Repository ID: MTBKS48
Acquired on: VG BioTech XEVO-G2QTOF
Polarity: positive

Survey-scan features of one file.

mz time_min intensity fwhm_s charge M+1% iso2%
674.108 3.98 3.3e2 1 - - -
129.055 3.98 7.6e2 2 - - -
492.150 3.98 6.7e2 1 1 41 -
582.180 3.98 5.9e2 2 - - -
189.093 3.98 4.1e2 3 - - -
1157.315 3.99 5.2e2 1 1 105 -
165.127 3.99 6.7e2 2 - - -
498.255 3.99 3.6e2 2 1 39 -
1157.336 3.99 9.2e2 2 1 44 27
85.029 4.00 3.6e2 2 - - -
147.045 4.00 6.7e2 1 - - -
225.146 4.00 3.6e2 1 - - -
288.058 4.00 7.7e2 3 - - -
189.127 4.00 4.0e2 1 - - -
158.958 4.01 6.0e2 1 - - -
177.051 4.01 4.1e2 1 - - -
181.121 4.01 3.6e2 1 - - -
238.068 4.01 3.9e2 1 - - -
358.143 4.01 9.1e2 1 - - -
341.136 4.01 6.9e2 2 - - -
504.191 4.01 4.5e2 2 - - -
161.075 4.01 4.3e2 1 - - -
129.055 4.02 4.2e2 1 - - -
137.060 4.02 4.9e2 3 - - -
146.059 4.03 4.5e2 1 - - -
342.144 4.03 3.9e2 1 - - -
144.068 4.03 8.2e2 2 - - -
464.134 4.03 5.9e2 1 - - -
189.047 4.03 5.8e2 1 - - -
175.075 4.03 3.7e2 1 - - -
400.122 4.04 7.9e2 1 - - -
131.067 4.04 6.4e2 1 - - -
111.019 4.04 3.5e2 0 - - -
161.079 4.04 8.7e2 3 - - -
312.127 4.04 4.3e2 1 - - -
387.194 4.04 3.5e2 2 - - -
303.051 4.04 3.5e2 2 - - -
146.055 4.04 3.3e2 2 - - -
610.183 4.04 6.1e2 2 - - -
207.067 4.05 4.4e2 1 - - -
358.140 4.05 7.4e2 1 - - -
287.058 4.05 4.6e2 1 - - -
387.202 4.06 3.7e2 2 1 26 -
207.139 4.06 7.0e2 4 - - -
610.175 4.06 5.6e2 1 - - -
189.091 4.06 6.3e2 2 1 18 -
189.098 4.07 4.6e2 0 - - -
163.135 4.07 3.6e2 3 - - -
205.047 4.07 3.5e2 1 - - -
147.044 4.08 3.6e2 2 - - -
154.988 4.08 4.3e2 1 - - -
111.020 4.08 4.3e2 1 - - -
461.122 4.09 6.9e2 1 - - -
182.984 4.09 3.9e2 4 - - -
461.128 4.09 6.6e2 1 - - -
110.020 4.10 3.4e2 2 - - -
210.108 4.10 4.2e2 1 - - -
130.064 4.11 6.8e2 3 - - -
397.163 4.11 9.1e2 6 - - -
130.965 4.11 4.4e2 1 - - -
186.956 4.11 8.7e2 4 - - -
209.078 4.11 4.4e2 2 - - -
498.257 4.13 9.8e2 2 - - -
251.171 4.13 3.6e2 1 - - -
207.060 4.13 3.4e2 1 - - -
499.266 4.13 3.4e2 1 - - -
397.158 4.13 8.5e2 1 - - -
237.111 4.13 3.4e2 2 - - -
169.977 4.13 5.9e2 1 - - -
182.987 4.14 3.3e2 1 - - -
356.119 4.14 5.3e2 1 - - -
130.966 4.14 5.0e2 1 - - -
343.121 4.14 3.7e2 2 - - -
473.179 4.14 4.4e2 1 - - -
154.988 4.15 3.8e2 1 - - -
186.954 4.15 6.9e2 1 1 17 -
464.209 4.15 4.4e2 2 - - -
207.060 4.15 3.9e2 1 - - -
111.021 4.15 3.4e2 1 - - -
356.122 4.16 7.3e2 3 - - -
471.127 4.16 4.1e2 2 - - -
183.064 4.16 6.6e2 3 - - -
337.107 4.16 6.2e2 4 - - -
177.058 4.16 9.3e2 2 1 16 -
441.140 4.16 8.6e2 3 - - -
123.044 4.16 6.0e2 3 - - -
137.060 4.17 6.4e2 3 - - -
186.957 4.17 6.1e2 4 - - -
182.190 4.17 4.5e2 3 - - -
201.053 4.19 6.5e2 3 - - -
128.950 4.19 5.3e2 3 - - -
512.205 4.19 4.6e2 3 1 42 -
224.068 4.19 6.0e2 3 - - -
171.993 4.19 3.8e2 2 - - -
188.110 4.19 3.8e2 2 - - -
512.199 4.20 3.9e2 1 - - -
182.194 4.20 3.4e2 1 - - -
111.019 4.20 3.8e2 2 - - -
207.139 4.20 4.1e2 3 - - -
325.113 4.20 6.7e2 1 1 22 -
